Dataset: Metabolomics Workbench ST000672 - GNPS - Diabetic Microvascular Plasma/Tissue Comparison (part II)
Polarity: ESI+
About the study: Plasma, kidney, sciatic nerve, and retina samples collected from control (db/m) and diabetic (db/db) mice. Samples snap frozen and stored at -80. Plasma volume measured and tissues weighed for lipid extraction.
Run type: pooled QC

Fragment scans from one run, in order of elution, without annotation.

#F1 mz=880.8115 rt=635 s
576.504 1
577.511 6
578.517 14
579.524 28
580.527 33
581.531 21
582.544 3
583.543 2
603.531 2
604.536 5
605.539 16
606.543 22
607.546 16
863.779 2
880.810 100

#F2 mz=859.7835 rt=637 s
184.073 45
185.076 6
575.501 27
577.517 100
579.533 32
601.510 4
602.520 8
603.533 77
841.755 9
842.768 4

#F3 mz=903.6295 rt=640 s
575.499 4
576.503 6
601.515 53
602.518 69
603.530 87
604.533 100
605.547 46
606.549 60
629.547 5
630.550 11
868.778 5
886.789 34
900.927 6

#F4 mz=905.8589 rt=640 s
577.517 7
578.519 11
602.520 10
603.530 46
604.535 75
605.544 79
606.549 100
607.556 16
608.559 14
631.562 7
632.567 14
888.800 12

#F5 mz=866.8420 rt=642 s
551.498 4
565.515 7
566.518 12
567.524 11
578.521 12
579.533 100
592.537 14
593.542 23

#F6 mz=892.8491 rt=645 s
575.503 5
576.507 11
577.515 66
578.527 11
579.525 13
590.522 15
591.530 51
592.536 51
593.544 100
594.553 17
595.556 17
603.533 8
604.534 27
605.544 49
606.552 4
607.555 6
617.545 7
618.550 19
619.560 69
875.786 5

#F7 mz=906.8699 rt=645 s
577.516 10
578.521 27
579.524 26
603.533 24
604.536 67
605.541 89
606.550 99
607.554 100
631.564 6
632.566 25
633.570 31
889.811 13
903.932 5

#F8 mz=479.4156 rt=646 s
88.114 100
89.117 25

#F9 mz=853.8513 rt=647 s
551.502 31
552.506 52
579.533 49
580.538 100

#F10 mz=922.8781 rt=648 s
59.063 1
88.113 14
577.523 2
578.513 1
579.546 1
605.533 1
605.566 1
606.552 1
606.570 1
607.545 1
622.567 1
739.644 1
863.639 2
863.675 1
883.784 2
919.965 1
922.872 100

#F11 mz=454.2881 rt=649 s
313.274 100
339.291 6
413.266 18
454.291 39

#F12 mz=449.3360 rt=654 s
59.063 49
88.113 7
102.132 6
348.199 5
391.202 3
449.340 100

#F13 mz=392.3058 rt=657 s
149.023 100
150.026 50
167.033 13
168.038 6
280.162 6

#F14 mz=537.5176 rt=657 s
57.076 2
59.064 1
85.102 3
88.115 5
99.124 1
146.159 9
147.152 2
416.046 3
436.299 2
454.264 2
535.718 1
537.522 100

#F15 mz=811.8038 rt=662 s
184.073 5
264.267 1
628.538 1
631.619 3
738.712 7
752.536 1
752.580 1
793.674 6
811.795 100

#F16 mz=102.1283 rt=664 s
58.068 14
60.048 52
60.085 42
72.083 2
74.099 9
102.130 100

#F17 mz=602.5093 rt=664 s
88.113 29
481.182 3
542.232 6
602.516 100

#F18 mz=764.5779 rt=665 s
102.128 13
184.069 4
340.289 1
579.529 4
623.498 13
649.523 1
706.543 1
764.573 100

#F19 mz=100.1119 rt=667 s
55.058 85
58.069 8
70.068 3
83.088 70
100.114 100

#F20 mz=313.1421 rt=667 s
91.055 89
149.024 100
205.083 32
239.074 11
296.163 6
296.189 6
296.228 5
313.143 55

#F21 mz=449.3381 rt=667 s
59.063 66
88.110 4
88.116 5
89.118 7
102.126 12
362.239 7
449.343 100

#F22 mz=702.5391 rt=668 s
266.289 2
308.296 2
311.262 3
313.273 11
313.295 3
339.288 42
364.261 18
390.274 7
392.291 3
419.245 3
419.266 5
561.534 6
604.539 3
661.591 37
702.542 100

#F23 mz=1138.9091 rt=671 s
459.248 4
502.289 44
752.555 31
1138.908 100

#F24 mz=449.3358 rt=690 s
59.064 53
88.114 3
102.128 3
449.338 100

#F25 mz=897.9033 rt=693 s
184.072 1
207.999 1
598.493 2
599.497 2
600.503 5
601.508 1
602.524 1
690.643 1
712.626 1
714.631 1
758.772 1
824.821 2
838.621 1
880.742 3
882.846 1
894.684 1
894.873 1
897.906 100

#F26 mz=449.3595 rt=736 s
59.063 100
102.128 5

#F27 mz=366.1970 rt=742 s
88.113 52
201.046 13
279.093 100
366.200 36

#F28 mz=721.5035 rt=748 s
606.552 79
704.533 3
721.499 100

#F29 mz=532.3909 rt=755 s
143.016 24
329.214 33
515.357 11
515.411 100
532.383 43

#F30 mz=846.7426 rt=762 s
184.073 20
547.473 11
549.487 22
573.486 25
575.501 35
601.516 6
661.608 100
788.611 10
829.720 5

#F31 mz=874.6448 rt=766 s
184.073 15
575.501 74
577.518 46
601.516 61
603.533 15
689.641 100
857.757 10
874.637 34

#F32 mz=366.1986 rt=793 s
88.113 49
201.047 12
279.093 100
366.198 35

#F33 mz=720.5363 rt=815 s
605.548 100

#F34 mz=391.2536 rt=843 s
149.023 100
167.034 12
279.159 7

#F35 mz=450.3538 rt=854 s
59.063 100
60.065 11
60.082 10
88.113 27
102.129 11
149.022 7
365.104 37
391.285 8
415.236 4

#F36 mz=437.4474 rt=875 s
88.113 100
89.117 4
102.126 6
149.023 16
150.030 5
256.968 5
265.256 6
339.291 31
350.210 7
350.342 11
354.180 5
355.174 5
377.125 5
377.188 14
377.210 8
377.239 16
379.251 5
392.289 12
419.257 11
437.445 78

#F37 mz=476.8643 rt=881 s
86.099 14
88.114 78
313.285 27
347.986 28
356.933 100
356.955 43
416.970 62
416.993 62
417.033 62
432.977 47
440.880 16

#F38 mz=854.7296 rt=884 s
291.233 1
485.204 1
553.493 1
571.472 1
575.490 1
580.529 1
598.483 1
669.575 1
739.644 1
739.671 1
767.569 1
769.480 1
769.597 1
772.496 1
772.523 2
791.498 1
795.586 1
837.557 3
851.971 1
852.072 1
854.726 100

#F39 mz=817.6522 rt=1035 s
184.073 13
185.076 2
339.289 1
392.289 1
413.267 1
589.564 1
632.569 5
702.630 1
730.570 5
732.504 1
757.432 1
817.654 100

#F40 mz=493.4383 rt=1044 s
102.129 100
103.132 28

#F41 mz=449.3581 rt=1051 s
59.063 100
102.128 5

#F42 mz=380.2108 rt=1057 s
60.084 5
88.114 19
102.129 100
195.122 11
201.046 9
214.955 5
251.050 5
256.966 6
259.936 39
279.093 87
285.943 6
293.156 5
293.216 4
297.151 6
319.882 9
319.976 5
320.152 4
338.968 10
339.160 6
363.312 13

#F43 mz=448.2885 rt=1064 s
59.065 5
88.114 100
102.128 22
132.137 5
149.024 16
283.961 23
309.999 14
327.959 7
327.998 35
343.993 37
365.215 15
367.338 42
378.924 9
385.350 10
387.930 8
387.992 6
388.019 17
413.289 24
413.345 20
413.961 4
431.311 12

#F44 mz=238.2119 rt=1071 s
88.113 100
196.144 5
238.211 18

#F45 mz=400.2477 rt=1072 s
88.113 100
271.154 25
383.279 29
400.248 50

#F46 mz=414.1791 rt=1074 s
88.113 100
102.129 20
302.144 5
414.182 29

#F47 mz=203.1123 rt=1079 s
82.999 100
101.009 64
142.973 5
143.017 11
143.055 75
161.065 8
203.112 24

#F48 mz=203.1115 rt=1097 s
82.999 100
101.009 88
101.950 10
101.975 4
102.092 5
119.020 5
143.019 20
143.056 79
186.116 4
203.110 47

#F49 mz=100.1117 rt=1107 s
53.042 4
55.057 100
83.087 82
100.114 100

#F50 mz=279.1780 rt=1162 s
88.113 4
98.976 100
149.023 26
158.996 60
159.032 53
201.046 25
219.017 9
219.054 21
219.090 15

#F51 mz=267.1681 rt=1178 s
80.971 1
81.072 2
84.079 2
98.984 17
104.987 1
146.919 3
155.044 5
166.086 4
181.131 1
184.179 3
207.050 2
208.104 1
208.150 2
211.104 2
211.112 6
225.096 4
225.133 7
225.160 1
249.152 3
249.169 2
249.188 5
267.170 100
